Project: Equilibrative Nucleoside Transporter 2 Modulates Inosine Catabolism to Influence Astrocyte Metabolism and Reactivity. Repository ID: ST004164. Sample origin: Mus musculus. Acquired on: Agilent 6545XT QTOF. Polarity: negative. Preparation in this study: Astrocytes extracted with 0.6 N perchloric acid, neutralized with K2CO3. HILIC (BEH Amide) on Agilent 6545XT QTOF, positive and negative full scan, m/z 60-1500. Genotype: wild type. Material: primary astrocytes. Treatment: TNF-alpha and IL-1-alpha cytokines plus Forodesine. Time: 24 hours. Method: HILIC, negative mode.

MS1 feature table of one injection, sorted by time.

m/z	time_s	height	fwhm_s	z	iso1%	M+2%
99.0	15	3.0e2	2	-	-	-
87.0	16	3.1e2	6	-	-	-
231.0	18	3.0e2	21	-	-	-
80.9	21	2.9e2	8	-	-	-
117.0	21	2.7e2	3	-	-	-
131.0	22	3.3e2	10	-	-	-
99.0	22	2.8e2	4	-	-	-
194.9	23	2.7e2	2	-	-	-
73.0	30	3.2e2	8	-	-	-
117.0	36	2.5e2	4	-	-	-
80.9	37	2.7e2	5	-	-	-
78.9	39	2.8e2	4	-	-	-
231.0	42	2.6e2	8	-	-	-
685.9	53	3.4e2	2	-	-	-
157.0	56	3.0e2	5	-	-	-
199.2	64	2.7e2	5	-	-	-
201.0	84	2.7e2	5	-	-	-
339.0	96	3.2e2	9	-	-	-
69.0	101	2.7e2	4	-	-	-
83.1	107	3.2e2	3	-	-	-
130.9	125	3.0e2	2	-	-	-
160.8	128	3.3e2	5	-	-	-
66.0	132	3.1e2	3	-	-	-
73.0	143	3.0e2	3	-	-	-
73.0	149	3.3e2	3	-	-	-
66.0	159	3.2e2	14	-	-	-
71.0	161	3.1e2	2	-	-	-
154.9	168	3.1e2	2	-	-	-
66.0	175	3.3e2	9	-	-	-
154.9	178	3.3e2	8	-	-	-
287.0	182	2.9e2	4	-	-	-
66.0	186	2.6e2	4	-	-	-
62.0	190	3.2e2	6	-	-	-
197.0	192	3.0e2	2	-	-	-
842.7	197	2.9e2	4	-	-	-
337.0	199	2.8e2	3	-	-	-
1179.7	203	3.1e2	4	-	-	-
1206.7	204	3.0e2	12	-	-	-
689.8	204	2.7e2	3	-	-	-
749.8	206	3.3e2	13	-	-	-
